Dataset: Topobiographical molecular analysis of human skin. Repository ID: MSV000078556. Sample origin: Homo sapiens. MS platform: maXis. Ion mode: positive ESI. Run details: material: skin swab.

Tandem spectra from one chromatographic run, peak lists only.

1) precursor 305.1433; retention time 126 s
strong (>30%): 137.057
medium (5-30%): 107.048 122.035 138.061 153.067 169.063 273.106 285.276 303.182
weak (<5%): 94.039 97.096 157.063 168.083

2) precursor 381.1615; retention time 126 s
strong (>30%): 233.068 251.076
medium (5-30%): 171.096 183.067 185.046 209.088 211.067 231.051 302.094 321.106 326.081 334.721 335.174 379.138

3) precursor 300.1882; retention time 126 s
strong (>30%): 122.035 133.085 137.058 177.089 257.242 283.169
medium (5-30%): 105.031 123.042 171.097 178.091 195.118 258.248 275.256 284.176

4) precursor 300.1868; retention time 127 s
strong (>30%): 105.033 137.057 177.088 283.171
medium (5-30%): 94.038 106.033 122.032 133.083 239.145 257.245 273.109 275.255 284.170 285.278

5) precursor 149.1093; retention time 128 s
strong (>30%): 105.032
medium (5-30%): 104.048 106.039 112.048 117.092 120.040 121.029 123.007 126.024 131.100 147.114

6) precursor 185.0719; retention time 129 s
strong (>30%): 153.054 154.060
medium (5-30%): 95.010 97.968 110.033 111.044 125.060 127.035 139.036 165.091 168.044 168.100 169.118 170.057

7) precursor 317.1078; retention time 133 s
strong (>30%): 149.058
medium (5-30%): 105.031 150.061 151.034 171.098 177.089 178.091 194.053 197.078 209.079 227.089 251.089 263.089 281.099

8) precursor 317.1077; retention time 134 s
strong (>30%): 105.031 149.058 177.089 194.054 197.078 209.079 281.100
medium (5-30%): 150.061 167.069 210.081 227.090 235.096 251.089 263.087

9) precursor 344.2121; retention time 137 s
strong (>30%): 105.032 133.084 163.074 327.199
medium (5-30%): 164.076 165.079 177.110 187.106 221.136 239.146 328.201
weak (<5%): 185.078

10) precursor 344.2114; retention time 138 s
strong (>30%): 163.074 327.199
medium (5-30%): 105.032 133.084 164.077 177.111 221.136 239.149 328.204
weak (<5%): 106.036

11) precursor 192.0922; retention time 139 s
strong (>30%): 106.063 107.071 134.058 150.087
medium (5-30%): 105.066 108.077 137.035 149.084 154.048 167.980 168.052 176.023 178.021 190.125

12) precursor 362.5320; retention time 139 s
strong (>30%): 163.074
medium (5-30%): 105.032 106.033 164.078 343.150 344.152
weak (<5%): 321.113

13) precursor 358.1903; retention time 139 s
strong (>30%): 105.032 163.073
medium (5-30%): 164.078 356.281

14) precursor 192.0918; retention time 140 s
strong (>30%): 105.029 106.064 108.080 134.059 135.075 150.091 172.036
medium (5-30%): 90.906 108.066 137.133 138.031 139.976 144.046 171.029

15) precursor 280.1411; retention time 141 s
strong (>30%): 187.109 215.105 233.114 262.145
medium (5-30%): 105.034 143.082 149.023 149.135 197.095 216.110 225.145 234.117 253.160 265.133

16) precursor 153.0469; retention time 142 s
strong (>30%): 125.059 137.057
medium (5-30%): 92.982 93.032 94.039 95.044 110.034 121.040 123.080 126.059 126.091 133.062 140.042 149.028

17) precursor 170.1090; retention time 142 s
strong (>30%): 152.105
medium (5-30%): 94.062 109.064 110.060 110.092 111.045 112.076 113.092 118.040 124.113 130.008 131.972 143.053 153.106

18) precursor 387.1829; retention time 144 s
strong (>30%): 207.136
medium (5-30%): 93.070 95.083 113.058 119.083 123.077 137.092 145.048 150.098 163.108 179.140 189.124 208.138 226.152

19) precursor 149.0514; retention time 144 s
strong (>30%): 105.031
medium (5-30%): 105.066 106.039 129.065 130.001 131.035 142.044 144.928

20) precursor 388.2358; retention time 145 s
strong (>30%): 133.084 207.135 371.226
medium (5-30%): 95.083 135.116 149.095 161.128 177.110 189.124 208.139 221.137 283.170 327.198 372.228

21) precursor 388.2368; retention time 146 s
strong (>30%): 133.084 177.110 371.226
medium (5-30%): 221.135 283.173 327.199 372.228

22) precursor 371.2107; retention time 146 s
strong (>30%): 133.084 177.111
medium (5-30%): 105.034 134.087 178.114 195.121 211.105 221.137 239.139 253.075 283.174 284.181 369.132 369.163

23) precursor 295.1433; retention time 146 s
strong (>30%): 145.068 147.047 189.091
medium (5-30%): 99.025 103.020 112.854 133.081 190.094 191.089 237.107 241.100 241.157 257.247 277.145

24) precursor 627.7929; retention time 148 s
strong (>30%): 265.137 283.149 313.159 365.132
medium (5-30%): 110.068 129.104 237.129 284.152 334.187 365.205 366.141 462.128 552.014 595.287

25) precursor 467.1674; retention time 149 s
strong (>30%): 167.064 171.099 172.102 177.107 206.109 209.073 268.077 281.140 308.210 318.106 403.171 404.156 431.229 447.161

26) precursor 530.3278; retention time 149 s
strong (>30%): 105.034 192.079 233.076 234.077 335.271 339.126 347.043 362.123 373.169 427.143 480.464 498.479 508.010 519.008

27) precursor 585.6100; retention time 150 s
strong (>30%): 129.101 186.124 199.068 203.061 209.093 226.121 244.127 299.126 337.097 365.137 480.217 551.284 571.332 579.292

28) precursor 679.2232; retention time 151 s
strong (>30%): 337.103 365.133
medium (5-30%): 338.107 366.136

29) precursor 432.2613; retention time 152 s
strong (>30%): 415.252
medium (5-30%): 133.084 177.110 221.137 327.198 416.255
weak (<5%): 371.224

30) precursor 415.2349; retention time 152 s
strong (>30%): 133.085 177.110
medium (5-30%): 89.058 134.087 163.077 178.112 179.113 221.136 265.162 283.168 327.198 328.204 371.228
weak (<5%): 159.067

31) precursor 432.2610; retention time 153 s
strong (>30%): 133.084 177.110 415.251
medium (5-30%): 221.138 265.158 327.199 371.224 416.255

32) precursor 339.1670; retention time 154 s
strong (>30%): 337.102
medium (5-30%): 99.025 101.039 145.066 146.070 147.045 189.091 233.114
weak (<5%): 148.050 163.075 166.081

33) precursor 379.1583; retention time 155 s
strong (>30%): 377.177
medium (5-30%): 132.091 146.072 147.064 181.092 193.053 220.261 223.816 257.072 288.153 336.068 341.242 343.095 366.132

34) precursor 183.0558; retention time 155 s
strong (>30%): 123.042 140.044 155.068
medium (5-30%): 95.046 97.026 97.988 123.078 124.047 125.022 141.050 141.952 156.069 165.089 168.055

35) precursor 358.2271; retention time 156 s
strong (>30%): 163.074
medium (5-30%): 103.073 105.032 133.086 147.099 164.076 341.214
weak (<5%): 177.107

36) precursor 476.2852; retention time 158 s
strong (>30%): 459.278
medium (5-30%): 133.084 177.110 221.136 371.228 415.254 460.281
weak (<5%): 265.161 461.285

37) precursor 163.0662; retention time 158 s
strong (>30%): 105.031
medium (5-30%): 95.083 103.052 105.998 106.036 115.074 115.954 116.063 119.044 121.971 131.044 145.069 151.064 154.989

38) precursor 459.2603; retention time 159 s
strong (>30%): 133.084 177.109 221.136
medium (5-30%): 131.069 175.094 178.114 195.119 239.145 241.157 265.162 327.197 354.217 371.224 415.253

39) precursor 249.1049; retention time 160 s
strong (>30%): 100.993 129.068 131.084 142.077 145.059 148.054 159.078 163.033 170.069 189.084 203.073 204.075 213.149 231.100

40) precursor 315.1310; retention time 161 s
strong (>30%): 105.033 149.058 279.136
medium (5-30%): 107.048 150.061 177.089 199.074 211.073 225.088 237.084 241.080 280.137 297.143 313.203

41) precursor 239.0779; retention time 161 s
strong (>30%): 148.071 163.074 202.117 219.098 237.072
medium (5-30%): 108.067 116.078 137.133 168.086 169.043 200.113 203.114 209.160 233.095

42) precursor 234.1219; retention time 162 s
strong (>30%): 173.079 217.105
medium (5-30%): 111.042 129.052 155.069 199.093 201.110 218.109
weak (<5%): 219.116

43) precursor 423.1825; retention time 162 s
strong (>30%): 95.083 128.060 144.058 166.995 167.069 220.102 239.089 249.106 250.114 262.182 265.092 323.076 323.118 404.135

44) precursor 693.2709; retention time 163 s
strong (>30%): 257.068 275.078 475.183
medium (5-30%): 129.021 147.031 185.011 476.186 477.183
weak (<5%): 203.022 276.082

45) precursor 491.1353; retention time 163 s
strong (>30%): 138.982 156.993 273.040 291.051
medium (5-30%): 175.004 200.982 218.992 274.050 293.052 362.101 363.109 472.143 473.146 489.155

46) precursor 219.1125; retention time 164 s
strong (>30%): 101.058 111.042 129.053 201.111
medium (5-30%): 112.045 130.057 155.068 173.079 183.100 184.101 189.088 194.110 202.112 217.105

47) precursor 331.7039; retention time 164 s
strong (>30%): 149.058
medium (5-30%): 105.031 150.061 177.107 295.130 295.188 297.131 315.120
weak (<5%): 133.088 169.119 253.088 316.127

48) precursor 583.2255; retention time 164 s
strong (>30%): 365.134
medium (5-30%): 155.118 255.087 267.149 303.149 337.100 366.137 367.146 423.128 541.246 543.397 567.290 581.340 583.221

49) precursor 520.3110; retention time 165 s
strong (>30%): 503.304
medium (5-30%): 133.084 177.110 221.137 309.188 504.307 505.309
weak (<5%): 265.162

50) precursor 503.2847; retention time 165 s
strong (>30%): 133.084 177.110
medium (5-30%): 131.067 134.088 175.093 221.136 265.163 283.174 309.184 327.197 353.217 371.228 415.254 459.277

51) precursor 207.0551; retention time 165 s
strong (>30%): 147.042 175.038 192.040
medium (5-30%): 105.031 119.047 120.051 132.017 148.049 149.023 157.038 176.040 179.069
weak (<5%): 135.044 193.045

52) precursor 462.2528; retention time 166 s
strong (>30%): 147.046 191.071 409.223
medium (5-30%): 99.024 103.019 145.066 189.093 233.116 235.097 279.124 365.197 367.177 410.226 411.222

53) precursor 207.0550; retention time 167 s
strong (>30%): 119.048 175.037
medium (5-30%): 91.054 95.011 107.047 120.053 147.040 148.050 149.018 149.098 157.039 179.071 192.038 193.046

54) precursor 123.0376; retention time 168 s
strong (>30%): 105.033
medium (5-30%): 95.046 104.070 105.066 106.036 115.037 121.029

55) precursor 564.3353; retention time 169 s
strong (>30%): 547.331
medium (5-30%): 133.084 177.110 221.136 265.163 548.333 549.336
weak (<5%): 309.188

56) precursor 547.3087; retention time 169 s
strong (>30%): 133.084 177.110 221.136
medium (5-30%): 131.068 178.113 265.163 266.168 309.188 337.105 353.214 397.240 415.249 459.280 503.305

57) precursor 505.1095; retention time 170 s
strong (>30%): 123.085 133.083 134.109 150.100 191.145 209.153 224.081 283.152 291.046 348.115 355.104 367.126 376.136 381.107

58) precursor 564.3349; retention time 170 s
strong (>30%): 547.331
medium (5-30%): 133.084 177.110 221.137 265.164 309.187 548.333 549.336
weak (<5%): 353.214 397.234

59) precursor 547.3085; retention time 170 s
strong (>30%): 133.084 177.109 285.128
medium (5-30%): 131.070 219.118 221.137 265.162 283.174 309.190 337.100 371.228 397.246 459.279 503.305

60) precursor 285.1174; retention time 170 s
strong (>30%): 107.084 109.101 123.034 135.119 150.091 163.074 177.096 187.167 223.144 251.128 259.181 261.243 269.064 283.026

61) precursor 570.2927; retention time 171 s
strong (>30%): 99.045 125.987 129.071 144.073 157.103 219.100 362.172 363.133 365.136 432.113 516.894 551.379 568.035 568.297

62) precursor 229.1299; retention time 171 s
strong (>30%): 101.056 105.033 107.083 111.053 112.116 128.945 129.053 133.093 136.050 149.061 166.053 168.106 211.018 227.166

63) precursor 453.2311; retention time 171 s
strong (>30%): 103.020 147.046 191.071
medium (5-30%): 99.025 101.040 145.066 148.048 189.092 190.094 235.097
weak (<5%): 321.179

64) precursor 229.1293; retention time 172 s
strong (>30%): 105.030 113.097 123.078 125.091 137.096 141.089 145.929 149.058 151.109 157.105 209.064 220.066 227.031 227.130

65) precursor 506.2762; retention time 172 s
strong (>30%): 147.045 453.248
medium (5-30%): 103.019 145.066 149.046 191.071 235.097 277.142 279.123 321.173 323.146 411.201 454.251 455.247

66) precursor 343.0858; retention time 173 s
strong (>30%): 105.032 163.074
medium (5-30%): 106.036 164.076 181.045 182.101 325.090
weak (<5%): 182.059

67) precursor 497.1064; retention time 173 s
strong (>30%): 181.048 337.103
medium (5-30%): 150.061 182.049 183.076 199.059 281.096 325.088 337.054 343.101 347.108 348.107 468.894 495.200

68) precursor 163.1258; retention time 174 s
strong (>30%): 107.069
medium (5-30%): 101.095 105.031 108.072

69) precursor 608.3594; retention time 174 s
strong (>30%): 591.357
medium (5-30%): 133.084 177.111 221.136 265.160 397.239 592.359 593.363

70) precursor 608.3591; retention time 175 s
strong (>30%): 267.154 591.359 592.361
medium (5-30%): 133.084 177.110 219.124 221.137 268.160 283.171 327.198 365.128 547.328 606.004 606.336

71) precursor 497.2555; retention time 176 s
strong (>30%): 147.045 191.071 337.102
medium (5-30%): 99.025 101.041 103.019 145.065 146.068 148.046 189.092 192.075 233.118 235.097 279.125

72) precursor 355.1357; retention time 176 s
strong (>30%): 273.168
medium (5-30%): 105.033 111.043 129.054 137.036 155.046 183.098 201.110 247.071 265.082 272.117 274.171 275.169 337.139

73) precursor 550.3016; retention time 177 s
strong (>30%): 147.044 235.097 497.276 498.277
medium (5-30%): 99.027 101.040 103.020 121.031 145.066 148.048 191.073 233.114 455.224 499.280

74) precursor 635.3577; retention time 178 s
strong (>30%): 133.085 177.111 221.136
medium (5-30%): 131.069 134.089 175.095 265.163 309.189 327.196 353.216 397.246 459.280 547.326 591.363

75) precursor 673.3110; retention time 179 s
strong (>30%): 98.974 102.058 105.032 155.118 163.074 167.085 186.084 237.122 259.155 296.043 305.142 343.154 593.285 670.704

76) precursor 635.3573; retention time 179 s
strong (>30%): 131.069 133.084 175.095 177.110 221.137 265.163 309.190 337.101
medium (5-30%): 219.121 240.039 353.223 371.228 535.634 547.315

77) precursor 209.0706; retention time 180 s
strong (>30%): 149.058 177.054 191.067
medium (5-30%): 91.053 117.034 118.038 130.039 131.046 133.027 145.026 153.053 178.058 181.083 194.057

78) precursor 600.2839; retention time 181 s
strong (>30%): 205.084 235.095 265.104 401.156 581.294
medium (5-30%): 167.067 173.058 190.062 217.083 236.097 266.110 308.139 383.146 582.294

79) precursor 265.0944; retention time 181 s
strong (>30%): 115.052 173.058 190.060 205.084 217.084
medium (5-30%): 131.046 143.049 145.063 156.055 174.062 191.065 203.068 206.086 235.093

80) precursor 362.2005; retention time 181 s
strong (>30%): 163.073 273.167
medium (5-30%): 105.032 111.043 115.075 164.078 167.066 182.083 201.110 207.098 272.148 274.173 291.202 345.209

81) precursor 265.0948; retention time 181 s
strong (>30%): 173.058 190.061 205.085 217.083
medium (5-30%): 115.052 128.059 145.061 147.043 174.062 182.103 203.070 209.117 218.084 235.094

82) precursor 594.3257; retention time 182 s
strong (>30%): 103.019 147.046 191.071 235.096 265.105 541.303 542.305
medium (5-30%): 99.024 145.067 173.058 189.091 205.085 279.121 401.154

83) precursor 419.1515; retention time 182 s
strong (>30%): 167.068 173.057 205.084 217.084 235.094 265.104 383.145
medium (5-30%): 115.053 145.062 206.088 247.093 331.112 351.122 401.157

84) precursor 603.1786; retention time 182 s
strong (>30%): 235.097 265.103 291.123 365.136 415.162 534.503
medium (5-30%): 147.112 217.086 255.043 337.119 445.129 491.252 583.277 600.181

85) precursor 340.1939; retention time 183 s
strong (>30%): 133.084 155.097 163.073 177.110 199.123 221.136
medium (5-30%): 105.031 124.079 146.090 243.149 265.162 309.189 338.106 338.339

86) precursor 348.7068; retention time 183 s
strong (>30%): 185.113 340.208
medium (5-30%): 133.084 155.098 166.088 177.110 186.116 188.100 199.123 210.116 221.138 243.150 340.709 341.208

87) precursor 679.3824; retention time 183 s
strong (>30%): 133.084 177.111 337.102 365.134
medium (5-30%): 178.115 221.135 265.161 338.107 353.212 366.137 367.142 397.239 441.262 635.379

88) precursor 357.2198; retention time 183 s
strong (>30%): 163.074 340.206 348.724 351.199
medium (5-30%): 105.031 133.083 188.101 221.137 232.127 340.710 343.150 349.217 351.703 355.277

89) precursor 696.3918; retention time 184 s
strong (>30%): 679.410
medium (5-30%): 114.090 133.086 152.043 177.109 178.119 245.075 381.127 401.125 541.167 551.183 586.250 680.416 693.380

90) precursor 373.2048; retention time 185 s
strong (>30%): 193.157 211.167
medium (5-30%): 105.033 107.083 109.099 119.083 135.116 137.092 147.040 149.060 175.144 194.160 212.171 287.138

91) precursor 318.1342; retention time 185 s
strong (>30%): 105.030 106.036 107.048 108.048 115.050 149.059 150.060 167.068 168.077 177.090 188.110 221.082 256.107 283.151
